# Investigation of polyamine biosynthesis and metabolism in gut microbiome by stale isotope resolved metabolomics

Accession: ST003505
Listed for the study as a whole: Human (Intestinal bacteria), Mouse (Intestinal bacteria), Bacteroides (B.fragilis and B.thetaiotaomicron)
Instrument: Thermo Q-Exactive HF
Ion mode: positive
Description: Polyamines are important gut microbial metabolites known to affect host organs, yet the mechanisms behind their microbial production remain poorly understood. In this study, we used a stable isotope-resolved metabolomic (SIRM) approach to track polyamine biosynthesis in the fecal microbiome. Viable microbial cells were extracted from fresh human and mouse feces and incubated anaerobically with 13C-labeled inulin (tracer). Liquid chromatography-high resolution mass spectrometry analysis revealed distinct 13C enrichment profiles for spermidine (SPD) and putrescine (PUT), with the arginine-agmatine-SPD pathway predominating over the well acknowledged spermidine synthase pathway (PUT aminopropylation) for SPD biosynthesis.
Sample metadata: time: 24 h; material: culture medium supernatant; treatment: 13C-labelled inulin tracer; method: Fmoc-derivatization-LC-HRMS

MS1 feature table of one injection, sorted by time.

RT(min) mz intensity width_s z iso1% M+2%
0.60 299.0785 6.6e5 8 - - -
0.60 113.0962 6.6e5 3 - - -
0.60 130.1226 6.3e5 2 - - -
0.60 91.0394 2.2e6 2 1 4 -
0.60 121.1012 1.1e6 3 1 12 -
0.60 115.0754 4.7e5 2 - - -
0.61 139.1116 1.8e6 4 - - -
0.61 391.2835 9.7e5 8 - - -
0.61 159.0650 7.2e5 8 - - -
0.61 100.0841 6.9e5 8 - - -
0.61 373.0969 5.4e5 8 1 23 -
0.61 114.0915 2.7e6 8 1 7 -
0.61 123.1169 6.6e5 8 - - -
0.62 85.0653 1.4e6 5 1 7 -
0.62 130.9663 1.3e6 7 - - -
0.62 109.1014 8.2e5 8 - - -
0.62 111.1170 7.8e5 8 - - -
0.62 123.0441 6.7e5 7 - - -
0.62 111.0806 5.4e5 8 - - -
0.62 280.1620 5.3e5 8 - - -
0.62 183.0802 4.5e5 8 - - -
0.63 115.1119 1.8e6 7 - - -
0.63 205.0857 1.4e6 8 1 16 -
0.63 129.1274 1.2e6 2 1 10 -
0.63 125.9862 7.7e5 1 - - -
0.63 88.0761 6.8e5 8 - - -
0.63 149.9773 6.3e5 8 - - -
0.63 143.0394 4.4e5 7 - - -
0.63 371.1006 3.0e6 8 1 27 -
0.63 214.0893 1.2e6 8 - - -
0.63 143.1429 1.1e6 8 1 12 -
0.63 121.1012 1.1e6 4 - - -
0.63 300.0602 9.9e5 8 - - -
0.63 130.1226 9.8e5 5 1 11 -
0.63 298.0811 8.8e5 8 - - -
0.63 145.1221 6.4e5 8 1 13 -
0.63 143.1065 6.2e5 8 - - -
0.63 355.0693 5.7e5 8 - - -
0.63 149.0959 5.6e5 7 - - -
0.64 87.0445 9.9e5 5 - - -
0.64 137.1323 1.1e6 6 - - -
0.64 127.1118 1.1e6 8 1 11 -
0.64 137.0595 6.9e5 6 - - -
0.65 79.0548 2.8e6 3 1 8 -
0.65 139.1116 2.2e6 4 - - -
0.65 136.0214 2.1e6 7 1 8 5
0.65 113.9638 1.2e6 2 - - -
0.65 121.0648 1.1e6 6 1 9 -
0.65 97.1015 8.7e5 8 - - -
0.65 102.1280 8.1e5 10 - - -
0.65 102.0916 7.5e5 8 1 10 -
0.65 115.0754 5.3e5 5 - - -
0.65 125.0961 5.0e5 9 - - -
0.65 97.0288 4.9e5 8 - - -
0.65 80.0500 1.6e6 8 - - -
0.65 129.1274 1.3e6 3 - - -
0.65 211.9839 1.2e6 3 - - -
0.65 95.0859 8.8e5 8 - - -
0.65 120.0237 8.7e5 4 - - -
0.65 97.0651 7.8e5 8 - - -
0.65 100.0115 6.2e5 4 - - -
0.66 98.9757 6.6e5 4 - - -
0.66 135.0803 5.8e5 7 - - -
0.66 234.9998 4.9e5 3 - - -
0.66 140.0017 4.6e5 4 - - -
0.67 149.9526 7.4e5 4 - - -
0.67 193.9734 6.5e5 3 - - -
0.67 151.9495 4.5e5 4 1 17 67
0.68 143.9967 1.4e6 4 - - -
0.68 214.9173 8.0e5 2 - - -
0.68 232.9277 5.5e5 3 - - -
0.68 350.8918 7.8e5 3 - - -
0.68 418.8791 6.8e5 3 - - -
0.68 486.8667 5.0e5 3 - - -
0.68 128.0193 4.6e5 3 - - -
0.69 282.9046 5.9e5 2 - - -
0.69 152.9469 1.2e6 3 - - -
0.69 224.9560 5.0e5 3 - - -
0.69 99.5314 4.7e5 2 - - -
0.69 79.0184 4.5e5 4 - - -
0.70 185.1146 1.2e6 15 1 11 -
0.70 196.9611 6.8e5 3 - - -
0.70 157.0834 6.8e5 16 - - -
0.71 492.8836 2.5e6 4 1 10 -
0.71 560.8709 2.1e6 4 - - -
0.71 628.8580 1.8e6 4 1 12 -
0.71 900.8072 1.0e6 4 - - -
0.71 272.9439 5.0e5 4 - - -
0.71 832.8197 1.3e6 4 - - -
0.72 696.8452 1.8e6 4 - - -
0.72 764.8323 1.5e6 4 1 16 8
0.72 767.8411 6.8e5 3 - - -
0.72 968.7945 5.9e5 4 - - -
0.72 971.8029 4.7e5 5 - - -
0.72 699.8531 8.6e5 2 - - -
0.72 78.0951 7.1e5 2 - - -
0.72 161.0934 5.3e5 12 - - -
0.72 199.0574 5.2e5 12 - - -
0.72 869.8216 5.1e5 4 2 58 -
0.72 903.8153 4.7e5 6 1 30 -
0.73 141.0884 2.2e6 12 1 9 -
0.73 241.0678 1.8e6 13 1 12 -
0.73 835.8282 6.4e5 3 - - -
0.73 801.8345 4.9e5 4 - - -
0.73 113.0574 1.7e6 12 - - -
0.73 167.1040 1.4e6 12 1 12 -
0.73 215.1250 6.8e5 13 - - -
0.73 733.8470 6.5e5 4 - - -
0.73 169.0833 6.3e5 7 - - -
0.73 665.8601 5.5e5 4 - - -
0.75 78.0952 1.1e6 1 - - -
0.75 152.1044 4.5e5 14 - - -
0.75 158.9702 4.4e5 3 - - -
0.75 227.0412 5.0e5 3 - - -
0.76 444.9286 4.8e5 3 - - -
0.76 96.0423 4.7e5 13 - - -
0.76 941.8201 8.3e5 6 - - -
0.76 90.9740 6.5e5 3 - - -
0.76 193.1197 6.4e5 12 - - -
0.76 158.9568 5.5e5 2 - - -
0.77 941.3189 1.6e6 8 - - -
0.77 395.0790 1.1e6 12 - - -
0.77 226.8599 5.8e5 8 - - -
0.77 364.9298 1.5e6 8 - - -
0.77 929.4860 5.6e5 2 - - -
0.77 165.0883 5.4e5 12 - - -
0.78 635.3769 5.6e5 7 - - -
0.78 608.8761 4.7e5 12 - - -
0.79 771.3511 2.0e6 8 - - -
0.79 298.2429 5.5e5 12 - - -
0.79 271.1663 4.5e5 11 - - -
0.79 78.0952 1.7e6 6 - - -
0.79 873.3316 1.5e6 8 2 54 -
0.79 85.6493 1.3e6 6 - - -
0.79 136.0731 1.0e6 13 - - -
0.79 378.8994 5.6e5 8 - - -
0.79 91.9876 5.0e5 1 - - -
0.80 242.9250 2.2e6 7 - - -
0.80 839.3384 1.9e6 8 - - -
0.80 737.3577 1.7e6 8 - - -
0.80 975.3131 1.6e6 7 2 121 -
0.80 600.8811 1.3e6 8 1 17 -
0.80 93.2034 1.2e6 8 - - -
0.80 100.7575 7.5e5 8 - - -
0.80 108.3115 4.9e5 5 - - -
0.80 78.0939 4.5e5 5 - - -
0.80 472.9014 4.5e5 10 - - -
0.80 703.3636 1.9e6 7 - - -
0.80 805.3447 1.7e6 7 2 56 -
0.80 907.3255 1.5e6 7 - - -
0.80 91.9868 8.9e5 2 - - -
0.80 240.9664 8.0e5 9 - - -
0.80 997.4743 6.5e5 3 - - -
0.80 420.8843 5.7e5 9 - - -
0.81 446.8873 6.2e5 7 - - -
0.81 704.8663 1.3e6 9 - - -
0.81 295.9418 8.1e5 11 - - -
0.81 128.0681 6.7e5 7 - - -
0.82 669.3703 1.2e6 7 - - -
0.82 341.2657 4.8e5 12 - - -
0.82 760.8199 4.6e5 7 - - -
0.83 193.1309 2.3e6 12 - - -
0.83 175.1091 1.1e6 12 - - -
0.83 737.8580 9.5e5 7 - - -
0.83 113.1074 8.6e5 7 - - -
0.83 239.1977 6.9e5 12 - - -
0.83 929.4869 5.9e5 2 - - -
0.83 624.8462 4.7e5 8 - - -
0.83 92.9812 4.5e5 7 - - -
0.84 236.0710 1.0e6 12 - - -
0.84 172.0941 2.4e6 5 1 12 -
0.84 413.2655 1.6e6 12 - - -
0.84 150.0582 1.2e6 5 - - -
0.84 237.1455 8.1e5 12 - - -
0.84 106.0865 6.4e5 8 - - -
0.84 144.0630 6.3e5 10 - - -
0.84 669.8708 6.1e5 7 - - -
0.84 273.1667 5.9e5 12 - - -
0.84 488.8718 5.1e5 8 - - -
0.85 297.2395 2.8e6 12 - - -
0.85 321.0431 2.1e6 11 - - -
0.85 692.8333 5.6e5 7 - - -
0.85 139.0728 5.4e5 12 - - -
0.85 283.2239 2.0e6 13 - - -
0.85 150.1123 1.3e6 4 - - -
0.85 121.0624 5.1e5 3 - - -
0.85 352.8968 4.9e5 8 - - -
0.86 167.0925 1.6e6 5 - - -
0.86 118.0863 8.8e5 6 - - -
0.87 107.0493 2.8e6 1 - - -
0.87 205.0680 2.4e6 9 - - -
0.87 365.1048 1.5e6 7 1 16 -
0.87 216.1204 1.4e6 4 1 11 -
0.87 214.1045 1.1e6 5 1 11 -
0.87 132.0476 8.4e5 4 - - -
0.87 132.1130 6.3e5 3 - - -
0.87 675.9011 4.6e5 3 - - -
0.87 194.1385 8.6e5 4 - - -
0.87 211.1187 6.0e5 5 - - -
0.87 539.9272 5.5e5 3 - - -
